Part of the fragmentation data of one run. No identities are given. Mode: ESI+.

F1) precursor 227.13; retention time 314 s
# Mass, Relative
83.0861, 100
87.0444, 2
93.0704, 3
107.0858, 2
121.1015, 2
135.1170, 5
141.0909, 11
149.1328, 5
170.0558, 5
218.1902, 12

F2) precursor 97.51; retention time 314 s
# Mass, Relative
86.0069, 100
88.9528, 10
90.9483, 5

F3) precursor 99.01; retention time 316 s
# Mass, Relative
81.0704, 27
87.0046, 100
88.0047, 32
90.9481, 13
96.0097, 6
97.0100, 9

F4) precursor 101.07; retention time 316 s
# Mass, Relative
83.0497, 100
84.0895, 8
89.0025, 51
90.0010, 16
98.0077, 24
101.0714, 42

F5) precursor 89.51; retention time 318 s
# Mass, Relative
87.0046, 100
87.5058, 2

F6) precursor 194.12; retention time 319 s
# Mass, Relative
82.9337, 6
118.9541, 2
135.0441, 39
141.9705, 19
147.9571, 2
152.9617, 2
156.9569, 5
170.9729, 27
188.9244, 2
194.1174, 100

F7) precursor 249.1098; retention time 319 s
# Mass, Relative
92.0499, 5
150.0679, 18
160.1255, 4
161.0960, 100
176.1199, 3
218.1902, 32
249.1096, 18

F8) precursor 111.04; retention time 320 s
# Mass, Relative
83.0497, 2
87.0045, 9
88.0048, 100
93.0704, 3
97.0100, 28

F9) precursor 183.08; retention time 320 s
# Mass, Relative
90.9482, 3
105.0338, 100
113.9639, 44
131.9742, 7
141.9586, 16
155.9744, 5
159.9690, 8
177.9557, 2
183.0804, 28

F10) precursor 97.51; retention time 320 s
# Mass, Relative
84.9539, 4
86.0069, 100
88.9532, 5
90.9483, 17
95.0123, 6

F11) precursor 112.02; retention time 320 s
# Mass, Relative
83.0860, 2
88.0047, 8
88.9530, 18
89.0025, 100
98.0076, 38

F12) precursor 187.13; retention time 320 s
# Mass, Relative
83.0861, 16
84.9601, 20
88.0220, 100
116.9521, 20
117.9595, 11
118.9677, 11
119.9754, 6
128.9508, 6
163.9401, 18
187.1263, 69

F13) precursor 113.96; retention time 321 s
# Mass, Relative
81.9964, 2
90.9482, 100
91.0014, 11
96.0811, 5
100.0065, 2
108.9587, 3
113.9639, 68

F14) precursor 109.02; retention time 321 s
# Mass, Relative
81.0341, 2
81.0704, 17
86.0069, 100
88.9530, 3
91.8848, 2
95.0122, 3

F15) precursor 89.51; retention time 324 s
# Mass, Relative
87.0045, 100
87.5062, 2

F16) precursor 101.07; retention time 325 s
# Mass, Relative
83.0497, 100
84.0896, 7
89.0025, 61
90.0014, 9
98.0077, 9
99.0065, 8
99.0707, 4
101.0720, 32

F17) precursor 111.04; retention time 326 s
# Mass, Relative
87.0047, 10
88.0047, 100
97.0099, 32

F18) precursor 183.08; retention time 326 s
# Mass, Relative
90.9481, 5
105.0338, 100
113.9639, 70
130.9661, 3
131.9743, 12
141.9585, 25
155.9745, 6
159.9691, 14
177.9565, 2
183.0804, 28

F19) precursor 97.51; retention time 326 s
# Mass, Relative
86.0070, 100
88.9529, 8
90.9482, 4

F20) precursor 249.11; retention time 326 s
# Mass, Relative
103.0162, 3
150.0675, 21
152.0298, 3
160.1251, 5
161.0962, 100
176.1203, 4
218.1906, 17
249.1093, 19

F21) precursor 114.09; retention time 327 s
# Mass, Relative
90.9481, 77
91.0014, 7
91.0579, 3
96.0812, 6
108.9585, 4
114.0916, 100

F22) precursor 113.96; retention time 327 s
# Mass, Relative
81.9963, 2
90.9481, 100
91.0013, 7
96.0812, 6
108.9585, 7
113.9638, 64

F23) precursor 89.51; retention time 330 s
# Mass, Relative
87.0046, 100
87.5060, 3

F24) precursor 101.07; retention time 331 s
# Mass, Relative
83.0497, 100
84.0897, 6
89.0025, 53
90.0009, 16
90.0174, 4
98.0076, 8
99.0065, 5
101.0714, 42

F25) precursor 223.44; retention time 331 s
# Mass, Relative
149.0234, 100
153.9587, 14
155.9748, 48
156.9822, 14
177.0544, 10
177.9564, 29
190.1597, 13
200.9727, 33
218.1913, 59
221.0731, 11

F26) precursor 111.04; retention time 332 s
# Mass, Relative
87.0046, 10
88.0048, 100
93.0703, 3
97.0099, 32
98.9619, 2

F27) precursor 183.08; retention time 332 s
# Mass, Relative
90.9482, 5
97.9693, 4
105.0339, 100
113.9639, 66
130.9665, 3
131.9743, 12
141.9586, 27
155.9747, 6
159.9691, 12
183.0805, 24

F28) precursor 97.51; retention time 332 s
# Mass, Relative
86.0070, 100
88.9528, 7
90.9480, 4

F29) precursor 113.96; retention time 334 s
# Mass, Relative
90.9482, 100
91.0016, 12
96.0814, 10
108.9586, 7
113.9639, 63

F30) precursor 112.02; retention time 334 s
# Mass, Relative
88.0047, 5
88.9528, 6
89.0024, 100
98.0077, 36
98.0185, 5

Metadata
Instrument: Q Exactive
Preparation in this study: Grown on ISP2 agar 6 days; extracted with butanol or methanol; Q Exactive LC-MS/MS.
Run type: medium control
Strain: J1074
Time: 6 days
Medium: ISP2 agar
Study: Streptomyces albus J1074
